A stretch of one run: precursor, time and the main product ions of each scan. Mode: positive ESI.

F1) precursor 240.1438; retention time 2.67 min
* 96.9888 244
* 97.9986 258
* 111.1162 316
* 131.0322 1000
* 139.1032 49
* 149.0569 342
* 235.0845 213

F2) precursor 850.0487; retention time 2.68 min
* 173.0802 109
* 194.0014 61
* 227.9279 80
* 242.9866 75
* 245.9386 137
* 247.0097 83
* 276.9735 66
* 311.1843 78
* 319.9358 118
* 359.9539 88
* 431.9625 84
* 543.9634 75
* 598.2864 61
* 634.3535 100
* 675.9712 86
* 808.0028 1000
* 809.0146 228
* 850.0457 305

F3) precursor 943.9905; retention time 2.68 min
* 240.9164 666
* 371.7787 587
* 428.9003 1000
* 763.1013 666
* 813.3291 397
* 934.8450 412

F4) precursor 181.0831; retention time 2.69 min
* 88.9524 226
* 97.0280 62
* 109.9603 220
* 119.0738 164
* 121.0295 371
* 121.0644 210
* 135.1235 184
* 159.9659 226
* 175.0315 210
* 181.0830 1000

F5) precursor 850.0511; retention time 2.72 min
* 235.9698 85
* 238.9547 70
* 243.0885 71
* 254.9705 67
* 258.9852 77
* 297.9275 83
* 346.9775 64
* 431.9387 85
* 451.9541 104
* 523.9487 63
* 563.9694 116
* 629.7022 73
* 655.9790 98
* 675.9817 214
* 695.9855 83
* 808.0060 1000
* 809.0067 338
* 850.0432 460

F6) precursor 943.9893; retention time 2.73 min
* 161.0101 112
* 443.1689 31
* 544.7413 70
* 581.7388 64
* 600.4736 24
* 604.4656 19
* 699.7415 96
* 728.0977 47
* 759.8130 54
* 803.9150 24
* 943.9874 1000

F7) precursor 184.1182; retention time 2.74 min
* 133.0896 1000
* 154.0635 372

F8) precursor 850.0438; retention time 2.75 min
* 175.9896 102
* 197.0212 98
* 247.9073 102
* 247.9864 100
* 276.9721 125
* 278.9742 104
* 359.9709 158
* 385.0121 104
* 471.9337 129
* 543.9542 170
* 563.9984 160
* 655.9708 179
* 656.9853 135
* 675.9908 397
* 787.9963 112
* 807.9979 1000
* 809.0053 172
* 850.0452 562

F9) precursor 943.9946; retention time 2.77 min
* 223.0984 141
* 377.9637 36
* 398.9817 218
* 530.0602 67
* 567.8535 141
* 571.1223 100
* 643.9810 100
* 672.5717 144
* 701.4276 56
* 712.1077 69
* 713.7342 90
* 723.9940 97
* 840.8411 87
* 853.8267 85
* 856.0425 97
* 928.7236 28
* 943.9928 1000

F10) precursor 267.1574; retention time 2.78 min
* 167.9849 202
* 179.1071 254
* 226.1351 351
* 231.2111 167
* 249.1393 474
* 251.1832 1000
* 265.2574 114

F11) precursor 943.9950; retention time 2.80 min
* 237.1128 74
* 384.3344 32
* 506.9246 89
* 511.8453 56
* 581.3314 73
* 590.7755 69
* 590.8219 88
* 599.8892 80
* 618.8160 101
* 629.8115 71
* 746.1351 54
* 768.8483 61
* 791.6581 50
* 892.3388 84
* 943.9962 1000

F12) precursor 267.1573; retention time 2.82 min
* 123.1183 233
* 147.1181 127
* 185.9301 95
* 233.2304 217
* 236.0535 32
* 244.9664 82
* 249.1452 77
* 249.9544 116
* 251.1841 130
* 251.2059 93
* 256.2522 53
* 259.0781 127
* 265.2202 148
* 267.1554 1000

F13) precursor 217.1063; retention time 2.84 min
* 123.1325 332
* 155.0737 410
* 155.1095 205
* 157.0316 48
* 159.0241 218
* 189.0378 288
* 199.0946 153
* 217.1100 1000

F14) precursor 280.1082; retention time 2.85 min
* 99.0071 54
* 100.0760 53
* 107.0707 44
* 135.0854 60
* 141.0907 63
* 149.0245 72
* 151.0502 59
* 169.0038 51
* 173.0430 1000
* 174.0460 74
* 191.0649 71
* 203.1765 45
* 205.0867 107
* 211.0013 57
* 243.1664 87
* 250.1351 62
* 263.2376 40
* 280.1059 47

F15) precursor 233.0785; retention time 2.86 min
* 192.9984 132
* 193.9888 104
* 217.0296 167
* 233.0803 1000

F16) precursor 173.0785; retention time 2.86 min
* 99.0077 197
* 150.0186 160
* 155.0675 130
* 165.0014 94
* 173.0778 1000

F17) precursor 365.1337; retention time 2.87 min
* 108.0394 98
* 242.9965 127
* 278.0691 73
* 298.1745 116
* 359.2449 93
* 361.7720 40
* 362.8101 36
* 365.1366 1000

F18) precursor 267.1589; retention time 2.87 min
* 82.9875 534
* 95.0845 246
* 97.0994 973
* 100.0778 726
* 111.0447 835
* 112.9891 151
* 115.0744 534
* 123.0491 822
* 134.0366 1000
* 143.1060 931
* 166.0744 534
* 168.0713 288
* 171.0310 876
* 195.0368 493
* 207.9925 699
* 229.0208 753
* 251.1255 794

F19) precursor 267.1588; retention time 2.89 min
* 195.0132 306
* 203.0210 204
* 204.0152 241
* 209.0747 208
* 217.0745 255
* 233.1049 292
* 267.1550 1000

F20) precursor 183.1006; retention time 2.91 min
* 91.0389 205
* 97.9658 148
* 98.9748 93
* 100.0749 202
* 110.0635 274
* 116.9884 217
* 141.0949 244
* 147.1201 253
* 159.9702 488
* 167.0546 250
* 177.0134 217
* 183.0984 1000

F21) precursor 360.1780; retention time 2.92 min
* 100.0771 102
* 105.0338 226
* 110.0759 75
* 139.1100 125
* 163.0794 1000
* 164.0854 80
* 174.9911 103
* 186.8313 85
* 259.0288 72
* 261.1451 134
* 269.0764 89
* 293.0468 74
* 305.2060 174
* 305.2911 89
* 316.9705 23
* 317.0330 61
* 330.9440 59

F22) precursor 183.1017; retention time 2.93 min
* 75.0470 379
* 100.0845 518
* 109.0978 295
* 116.9902 446
* 119.0667 386
* 120.0947 295
* 122.0628 295
* 123.0807 392
* 133.0623 313
* 141.9592 627
* 147.1226 422
* 165.1084 283
* 167.0762 241
* 167.1021 458
* 170.0553 356
* 183.1032 1000

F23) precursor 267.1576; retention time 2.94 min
* 95.0891 153
* 166.0439 145
* 169.0584 121
* 191.1715 142
* 205.1946 132
* 207.1395 94
* 221.1898 188
* 249.1336 129
* 249.2145 145
* 250.1547 118
* 251.0439 65
* 251.1107 159
* 265.1213 105
* 267.1614 1000

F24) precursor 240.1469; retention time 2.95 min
* 97.0013 483
* 105.0306 388
* 115.0782 646
* 125.0614 449
* 128.9720 340
* 131.0321 1000
* 132.0339 116
* 139.0471 558
* 149.0898 75
* 163.0737 585
* 165.1609 442
* 181.0493 367
* 187.1465 299
* 195.0953 483
* 195.1237 442
* 223.1546 435
* 225.0387 279

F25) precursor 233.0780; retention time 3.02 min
* 153.0935 119
* 179.1040 104
* 189.0674 97
* 197.1070 70
* 213.1845 127
* 215.0223 186
* 217.0999 136
* 233.0805 1000

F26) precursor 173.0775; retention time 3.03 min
* 100.0721 109
* 111.0461 250
* 114.9648 114
* 127.0014 33
* 128.0712 185
* 131.0341 402
* 132.9618 82
* 146.9964 130
* 150.0193 337
* 167.9809 188
* 173.0795 1000

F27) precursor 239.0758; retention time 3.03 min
* 96.9963 250
* 129.0972 107
* 131.0306 1000
* 135.0796 111
* 149.0244 113
* 177.0721 89
* 181.0862 139
* 195.1081 97
* 197.9908 71
* 202.0667 113
* 205.0820 125
* 223.0443 127

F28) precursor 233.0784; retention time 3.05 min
* 115.0790 109
* 144.9910 94
* 147.1201 93
* 157.1201 66
* 173.0762 32
* 175.0134 64
* 175.0325 48
* 191.0613 93
* 211.0123 52
* 217.1280 52
* 233.0761 1000

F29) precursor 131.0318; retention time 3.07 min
* 83.0115 97
* 88.0132 139
* 97.9992 71
* 99.0049 80
* 113.9608 82
* 131.0314 1000

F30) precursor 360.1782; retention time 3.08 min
* 163.0752 1000
* 164.0788 117
* 177.1158 60
* 180.0087 107
* 185.0819 58
* 192.0657 86
* 193.0574 72
* 239.1484 86
* 250.0762 72
* 281.2520 119
* 320.2271 35
* 325.2033 82
* 343.1589 66

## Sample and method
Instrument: maXis
Run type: blank
Data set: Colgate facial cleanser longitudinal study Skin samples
